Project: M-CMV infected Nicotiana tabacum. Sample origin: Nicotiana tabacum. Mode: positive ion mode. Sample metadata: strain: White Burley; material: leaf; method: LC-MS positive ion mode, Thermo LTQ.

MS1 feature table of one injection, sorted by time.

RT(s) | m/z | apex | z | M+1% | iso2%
365 | 640.6 | 1.2e4 | - | - | -
365 | 946.6 | 1.2e4 | - | - | -
365 | 819.7 | 1.1e4 | - | - | -
365 | 936.0 | 1.1e4 | - | - | -
365 | 129.1 | 1.1e4 | - | - | -
365 | 845.9 | 1.1e4 | - | - | -
365 | 337.5 | 1.1e4 | - | - | -
365 | 901.8 | 1.0e4 | - | - | -
365 | 537.3 | 1.0e4 | - | - | -
365 | 641.6 | 1.0e4 | - | - | -
365 | 951.8 | 2.1e4 | 1 | 85 | -
365 | 915.8 | 2.1e4 | - | - | -
365 | 937.7 | 1.8e4 | - | - | -
365 | 785.9 | 1.8e4 | - | - | -
365 | 690.3 | 1.6e4 | - | - | -
365 | 634.7 | 1.5e4 | - | - | -
365 | 861.7 | 1.2e4 | - | - | -
365 | 683.2 | 1.1e4 | - | - | -
365 | 955.7 | 1.0e4 | - | - | -
366 | 907.7 | 2.4e4 | - | - | -
366 | 980.3 | 1.9e4 | - | - | -
366 | 689.3 | 1.3e4 | - | - | -
366 | 989.6 | 1.3e4 | - | - | -
366 | 985.7 | 1.2e4 | - | - | -
366 | 997.4 | 1.1e4 | - | - | -
366 | 557.2 | 1.5e4 | 1 | 55 | -
366 | 860.8 | 1.2e4 | - | - | -
366 | 945.8 | 1.1e4 | - | - | -
366 | 479.4 | 1.0e4 | - | - | -
366 | 883.1 | 3.2e4 | - | - | -
366 | 620.4 | 3.1e4 | 1 | 54 | -
366 | 433.5 | 2.3e4 | - | - | -
366 | 862.5 | 2.2e4 | - | - | -
366 | 879.0 | 2.2e4 | - | - | -
366 | 829.9 | 1.8e4 | - | - | -
366 | 761.2 | 1.7e4 | - | - | -
366 | 434.6 | 1.6e4 | - | - | -
366 | 902.9 | 1.6e4 | - | - | -
366 | 759.9 | 1.5e4 | - | - | -
366 | 896.8 | 1.4e4 | - | - | -
366 | 775.6 | 1.4e4 | - | - | -
366 | 854.1 | 1.3e4 | - | - | -
366 | 840.9 | 1.3e4 | - | - | -
367 | 408.9 | 5.5e4 | - | - | -
367 | 880.1 | 4.6e4 | - | - | -
367 | 834.7 | 3.4e4 | 1 | 52 | -
367 | 297.3 | 2.9e4 | - | - | -
367 | 771.7 | 2.8e4 | 1 | 63 | -
367 | 770.6 | 2.6e4 | - | - | -
367 | 865.6 | 2.6e4 | - | - | -
367 | 623.7 | 2.5e4 | - | - | -
367 | 624.9 | 2.1e4 | - | - | -
367 | 778.8 | 1.8e4 | - | - | -
367 | 933.7 | 1.6e4 | - | - | -
367 | 766.0 | 1.5e4 | - | - | -
367 | 895.2 | 1.3e4 | - | - | -
367 | 468.3 | 1.3e4 | 1 | 48 | -
367 | 440.5 | 1.3e4 | - | - | -
367 | 704.5 | 1.2e4 | - | - | -
367 | 454.1 | 4.6e4 | 1 | 19 | -
367 | 413.3 | 4.5e4 | - | - | -
367 | 780.4 | 4.3e4 | 1 | 46 | -
367 | 603.7 | 3.9e4 | 1 | 36 | -
367 | 185.1 | 3.5e4 | - | - | -
367 | 887.8 | 2.8e4 | - | - | -
367 | 459.4 | 2.0e4 | 1 | 43 | -
367 | 153.1 | 2.0e4 | - | - | -
367 | 605.8 | 2.0e4 | - | - | -
367 | 857.7 | 1.9e4 | - | - | -
367 | 929.9 | 1.9e4 | - | - | -
367 | 763.4 | 1.8e4 | - | - | -
367 | 532.3 | 1.6e4 | - | - | -
367 | 786.8 | 1.5e4 | - | - | -
367 | 996.9 | 1.1e4 | - | - | -
367 | 482.5 | 1.1e4 | - | - | -
368 | 495.9 | 3.1e4 | - | - | -
368 | 862.9 | 3.1e4 | - | - | -
368 | 556.8 | 2.6e4 | - | - | -
368 | 889.1 | 2.2e4 | 1 | 45 | -
368 | 824.8 | 2.2e4 | - | - | -
368 | 485.1 | 2.1e4 | - | - | -
368 | 408.0 | 2.0e4 | - | - | -
368 | 719.8 | 1.8e4 | - | - | -
368 | 822.2 | 1.7e4 | - | - | -
368 | 939.8 | 1.3e4 | 1 | 70 | -
368 | 573.5 | 1.3e4 | - | - | -
368 | 479.7 | 1.3e4 | - | - | -
368 | 777.9 | 1.2e4 | - | - | -
368 | 674.6 | 1.2e4 | - | - | -
368 | 332.3 | 1.2e4 | - | - | -
368 | 483.5 | 1.1e4 | - | - | -
368 | 691.7 | 1.1e4 | - | - | -
368 | 426.3 | 3.1e4 | - | - | -
369 | 949.9 | 2.3e4 | - | - | -
369 | 911.4 | 1.7e4 | - | - | -
369 | 905.9 | 4.2e4 | - | - | -
369 | 907.3 | 4.0e4 | - | - | -
369 | 817.9 | 2.8e4 | 1 | 46 | -
369 | 863.9 | 1.8e4 | - | - | -
369 | 924.7 | 1.4e4 | - | - | -
369 | 832.3 | 1.3e4 | - | - | -
369 | 721.8 | 2.0e4 | - | - | -
369 | 944.0 | 1.6e4 | - | - | -
369 | 785.9 | 1.6e4 | - | - | -
369 | 441.3 | 1.1e4 | - | - | -
369 | 930.8 | 1.0e4 | - | - | -
370 | 908.3 | 4.6e4 | - | - | -
370 | 568.6 | 4.3e4 | 1 | 51 | 30
370 | 546.4 | 3.2e4 | - | - | -
370 | 551.7 | 2.5e4 | - | - | -
370 | 880.5 | 2.0e4 | - | - | -
370 | 987.2 | 1.8e4 | - | - | -
370 | 301.4 | 1.8e4 | - | - | -
370 | 855.7 | 1.8e4 | - | - | -
370 | 552.7 | 1.5e4 | - | - | -
370 | 849.8 | 1.5e4 | - | - | -
370 | 950.9 | 1.4e4 | 1 | 80 | -
370 | 348.3 | 1.2e4 | - | - | -
370 | 843.7 | 1.2e4 | - | - | -
370 | 754.7 | 1.1e4 | - | - | -
370 | 698.5 | 5.2e4 | - | - | -
370 | 982.3 | 5.1e4 | 1 | 65 | -
370 | 910.0 | 2.9e4 | - | - | -
370 | 834.1 | 2.0e4 | - | - | -
370 | 547.4 | 1.9e4 | - | - | -
370 | 720.8 | 1.9e4 | - | - | -
370 | 856.7 | 1.7e4 | - | - | -
370 | 824.5 | 1.5e4 | - | - | -
370 | 392.3 | 1.3e4 | - | - | -
370 | 838.4 | 1.3e4 | - | - | -
370 | 870.7 | 1.2e4 | - | - | -
370 | 160.4 | 1.2e4 | - | - | -
370 | 587.5 | 1.1e4 | - | - | -
370 | 986.1 | 1.0e4 | - | - | -
371 | 702.7 | 5.4e4 | - | - | -
371 | 906.4 | 5.0e4 | - | - | -
371 | 834.5 | 2.2e4 | - | - | -
371 | 910.6 | 1.6e4 | - | - | -
371 | 916.0 | 1.5e4 | - | - | -
371 | 916.8 | 1.5e4 | - | - | -
371 | 192.2 | 1.4e4 | - | - | -
371 | 686.5 | 1.2e4 | - | - | -
371 | 966.9 | 1.1e4 | - | - | -
371 | 980.0 | 4.2e4 | 1 | 80 | -
371 | 688.5 | 1.9e4 | - | - | -
371 | 864.3 | 1.9e4 | - | - | -
371 | 943.7 | 1.2e4 | - | - | -
371 | 946.1 | 1.0e4 | - | - | -
372 | 962.4 | 5.7e4 | 1 | 55 | 26
372 | 615.7 | 4.5e4 | 1 | 39 | 30
372 | 797.8 | 2.2e4 | - | - | -
372 | 825.6 | 2.0e4 | - | - | -
372 | 850.5 | 1.8e4 | - | - | -
372 | 756.6 | 1.8e4 | 1 | 64 | -
372 | 624.0 | 1.7e4 | - | - | -
372 | 892.0 | 1.7e4 | 1 | 88 | -
372 | 954.8 | 1.5e4 | - | - | -
372 | 935.7 | 1.4e4 | - | - | -
372 | 902.8 | 1.3e4 | - | - | -
372 | 786.3 | 1.3e4 | - | - | -
372 | 975.8 | 1.2e4 | - | - | -
372 | 953.9 | 1.2e4 | - | - | -
372 | 859.7 | 1.1e4 | - | - | -
372 | 958.3 | 1.1e4 | - | - | -
372 | 685.5 | 1.1e4 | - | - | -
372 | 337.6 | 1.0e4 | - | - | -
372 | 690.6 | 1.0e4 | - | - | -
372 | 755.9 | 1.0e4 | - | - | -
372 | 791.8 | 4.0e4 | 1 | 62 | -
372 | 822.7 | 1.9e4 | 1 | 51 | -
372 | 999.2 | 1.4e4 | - | - | -
372 | 821.7 | 1.3e4 | - | - | -
372 | 670.5 | 1.2e4 | - | - | -
372 | 762.5 | 3.2e4 | - | - | -
372 | 639.8 | 3.2e4 | - | - | -
372 | 909.2 | 2.6e4 | - | - | -
372 | 865.3 | 1.8e4 | - | - | -
372 | 917.6 | 1.5e4 | - | - | -
372 | 922.8 | 1.4e4 | 1 | 69 | -
372 | 644.5 | 1.4e4 | - | - | -
372 | 961.8 | 1.3e4 | - | - | -
372 | 944.8 | 1.2e4 | - | - | -
372 | 890.8 | 1.2e4 | - | - | -
372 | 693.8 | 1.1e4 | - | - | -
372 | 894.8 | 1.1e4 | 1 | 82 | -
372 | 846.8 | 1.1e4 | 1 | 70 | -
372 | 838.8 | 1.1e4 | - | - | -
372 | 953.1 | 1.1e4 | - | - | -
373 | 600.7 | 1.5e4 | - | - | -
373 | 884.4 | 1.4e4 | - | - | -
373 | 824.8 | 1.2e4 | - | - | -
373 | 798.5 | 5.3e4 | 1 | 44 | -
373 | 911.8 | 2.5e4 | 1 | 54 | -
373 | 816.8 | 2.0e4 | - | - | -
373 | 835.6 | 1.9e4 | - | - | -
373 | 809.8 | 1.7e4 | - | - | -
373 | 586.7 | 1.4e4 | - | - | -
373 | 787.5 | 1.3e4 | - | - | -
373 | 866.7 | 1.3e4 | - | - | -
373 | 941.9 | 1.0e4 | - | - | -
373 | 949.3 | 1.0e4 | - | - | -
374 | 594.3 | 5.2e4 | 1 | 51 | -
374 | 800.5 | 3.4e4 | - | - | -
374 | 907.0 | 2.5e4 | - | - | -
374 | 871.1 | 2.3e4 | - | - | -
374 | 585.8 | 2.2e4 | - | - | -
374 | 747.4 | 2.0e4 | - | - | -
374 | 740.7 | 1.7e4 | - | - | -
374 | 593.6 | 1.4e4 | - | - | -
374 | 668.5 | 1.3e4 | - | - | -
374 | 997.4 | 1.1e4 | - | - | -
374 | 917.8 | 1.0e4 | - | - | -
374 | 881.8 | 2.6e4 | - | - | -
374 | 599.7 | 2.2e4 | - | - | -
374 | 863.5 | 1.9e4 | - | - | -
374 | 878.7 | 1.9e4 | - | - | -
374 | 429.6 | 1.7e4 | - | - | -
374 | 874.8 | 1.6e4 | - | - | -
374 | 947.8 | 1.2e4 | 1 | 90 | -
374 | 793.6 | 1.2e4 | - | - | -
374 | 832.6 | 1.2e4 | - | - | -
374 | 891.6 | 1.1e4 | - | - | -
374 | 664.8 | 1.0e4 | - | - | -
374 | 464.3 | 9.9e3 | - | - | -
374 | 715.7 | 9.9e3 | - | - | -
375 | 747.8 | 5.8e4 | 1 | 40 | 19
375 | 674.5 | 1.9e4 | 1 | 40 | -
375 | 776.8 | 1.9e4 | - | - | -
375 | 408.7 | 1.5e4 | - | - | -
375 | 794.6 | 1.4e4 | - | - | -
375 | 876.8 | 1.2e4 | - | - | -
375 | 831.7 | 1.2e4 | - | - | -
375 | 923.9 | 1.2e4 | - | - | -
375 | 726.0 | 1.1e4 | - | - | -
375 | 845.4 | 5.8e4 | 1 | 63 | 30
375 | 589.6 | 4.2e4 | - | - | -
375 | 740.5 | 2.6e4 | - | - | -
375 | 950.5 | 1.6e4 | - | - | -
375 | 536.2 | 1.4e4 | - | - | -
375 | 920.7 | 1.4e4 | - | - | -
375 | 444.3 | 1.1e4 | - | - | -
375 | 885.7 | 3.3e4 | 1 | 60 | -
375 | 908.7 | 2.9e4 | - | - | -
375 | 802.7 | 2.5e4 | - | - | -
375 | 839.8 | 2.4e4 | - | - | -
375 | 640.7 | 2.4e4 | - | - | -
375 | 888.8 | 2.3e4 | - | - | -
375 | 683.6 | 2.3e4 | - | - | -
375 | 852.4 | 2.2e4 | 1 | 46 | -
375 | 827.7 | 2.0e4 | 1 | 67 | -
375 | 684.5 | 1.9e4 | - | - | -
375 | 659.6 | 1.9e4 | - | - | -
375 | 784.5 | 1.9e4 | - | - | -
375 | 836.7 | 1.9e4 | 1 | 82 | -
375 | 681.7 | 1.9e4 | - | - | -
375 | 789.7 | 1.8e4 | 1 | 61 | -
375 | 854.5 | 1.8e4 | - | - | -
375 | 641.6 | 1.7e4 | - | - | -
375 | 877.8 | 1.7e4 | - | - | -
375 | 419.3 | 1.7e4 | - | - | -
375 | 193.0 | 1.6e4 | - | - | -
375 | 388.3 | 1.5e4 | - | - | -
375 | 758.6 | 1.5e4 | - | - | -
375 | 698.7 | 1.5e4 | - | - | -
375 | 660.5 | 1.5e4 | - | - | -
375 | 759.5 | 1.3e4 | - | - | -
375 | 796.7 | 1.3e4 | - | - | -
375 | 952.0 | 1.3e4 | - | - | -
375 | 858.6 | 1.2e4 | - | - | -
375 | 824.4 | 1.2e4 | - | - | -
375 | 918.7 | 1.2e4 | - | - | -
375 | 721.6 | 1.2e4 | - | - | -
375 | 985.0 | 1.1e4 | - | - | -
375 | 729.6 | 1.1e4 | - | - | -
375 | 647.8 | 1.0e4 | - | - | -
376 | 826.9 | 1.9e4 | - | - | -
376 | 659.9 | 1.6e4 | - | - | -
376 | 788.7 | 1.6e4 | - | - | -
376 | 446.4 | 1.5e4 | 1 | 41 | -
376 | 642.5 | 1.5e4 | - | - | -
376 | 309.3 | 1.4e4 | - | - | -
376 | 820.7 | 1.4e4 | - | - | -
376 | 795.4 | 1.2e4 | - | - | -
376 | 849.7 | 1.2e4 | 1 | 84 | -
376 | 445.4 | 1.0e4 | - | - | -
376 | 893.8 | 1.0e4 | - | - | -
376 | 937.8 | 3.3e4 | 1 | 77 | -
376 | 638.6 | 2.9e4 | - | - | -
376 | 643.5 | 1.4e4 | - | - | -
376 | 796.4 | 1.4e4 | - | - | -
376 | 627.8 | 1.4e4 | - | - | -
376 | 901.8 | 1.3e4 | - | - | -
376 | 955.8 | 1.2e4 | 1 | 83 | -
376 | 915.5 | 1.1e4 | - | - | -
377 | 637.8 | 2.6e4 | - | - | -
377 | 909.6 | 2.1e4 | - | - | -
377 | 844.7 | 2.0e4 | - | - | -
377 | 921.7 | 1.6e4 | - | - | -
377 | 239.3 | 1.2e4 | - | - | -
377 | 468.3 | 1.2e4 | - | - | -
377 | 628.7 | 1.2e4 | - | - | -
377 | 889.7 | 1.1e4 | - | - | -
377 | 626.6 | 1.1e4 | - | - | -
377 | 856.8 | 1.0e4 | - | - | -
377 | 186.9 | 4.4e4 | - | - | -
377 | 698.4 | 3.0e4 | - | - | -
377 | 141.1 | 2.9e4 | - | - | -
377 | 907.6 | 2.4e4 | - | - | -
378 | 864.8 | 2.5e4 | - | - | -
378 | 760.4 | 1.8e4 | - | - | -
378 | 738.8 | 1.1e4 | - | - | -
378 | 882.2 | 5.1e4 | 1 | 38 | 12
378 | 881.3 | 4.0e4 | - | - | -
378 | 879.9 | 3.1e4 | - | - | -
378 | 863.1 | 2.0e4 | 1 | 52 | -
378 | 909.2 | 1.3e4 | - | - | -
379 | 204.2 | 4.9e4 | - | - | -
379 | 200.9 | 4.1e4 | - | - | -
379 | 203.1 | 3.7e4 | - | - | -
379 | 139.1 | 2.9e4 | - | - | -
379 | 105.1 | 2.8e4 | - | - | -
379 | 376.2 | 1.9e4 | - | - | -
379 | 219.1 | 1.0e4 | - | - | -
379 | 93.0 | 4.9e4 | - | - | -
379 | 286.3 | 1.0e4 | - | - | -
380 | 206.1 | 1.5e4 | - | - | -
381 | 202.1 | 2.7e4 | - | - | -
381 | 94.1 | 1.2e4 | - | - | -
381 | 359.3 | 1.1e4 | - | - | -
381 | 331.1 | 1.0e4 | - | - | -
383 | 105.9 | 4.2e4 | - | - | -
383 | 97.8 | 3.8e4 | - | - | -
383 | 287.0 | 2.2e4 | - | - | -
383 | 303.4 | 1.6e4 | - | - | -
384 | 298.0 | 1.1e4 | - | - | -
384 | 165.0 | 2.4e4 | - | - | -
384 | 295.9 | 1.4e4 | - | - | -
385 | 90.1 | 2.4e4 | - | - | -
385 | 324.2 | 1.2e4 | - | - | -
385 | 295.0 | 2.8e4 | - | - | -
385 | 200.1 | 2.4e4 | - | - | -
385 | 232.0 | 1.1e4 | - | - | -
386 | 218.1 | 1.1e4 | - | - | -
386 | 233.1 | 1.1e4 | - | - | -
387 | 194.0 | 2.0e4 | - | - | -
387 | 305.1 | 1.8e4 | - | - | -
387 | 82.9 | 1.0e4 | - | - | -
387 | 209.2 | 1.4e4 | - | - | -
388 | 186.1 | 4.2e4 | - | - | -
388 | 188.1 | 1.6e4 | - | - | -
388 | 213.0 | 2.0e4 | - | - | -
392 | 212.1 | 1.1e4 | - | - | -
394 | 210.0 | 2.8e4 | - | - | -
396 | 222.1 | 1.1e4 | - | - | -
397 | 310.1 | 1.3e4 | - | - | -
397 | 95.2 | 1.2e4 | - | - | -
398 | 195.2 | 4.1e4 | - | - | -
410 | 96.2 | 1.4e4 | - | - | -
418 | 303.5 | 1.1e4 | - | - | -
428 | 303.5 | 1.1e4 | - | - | -
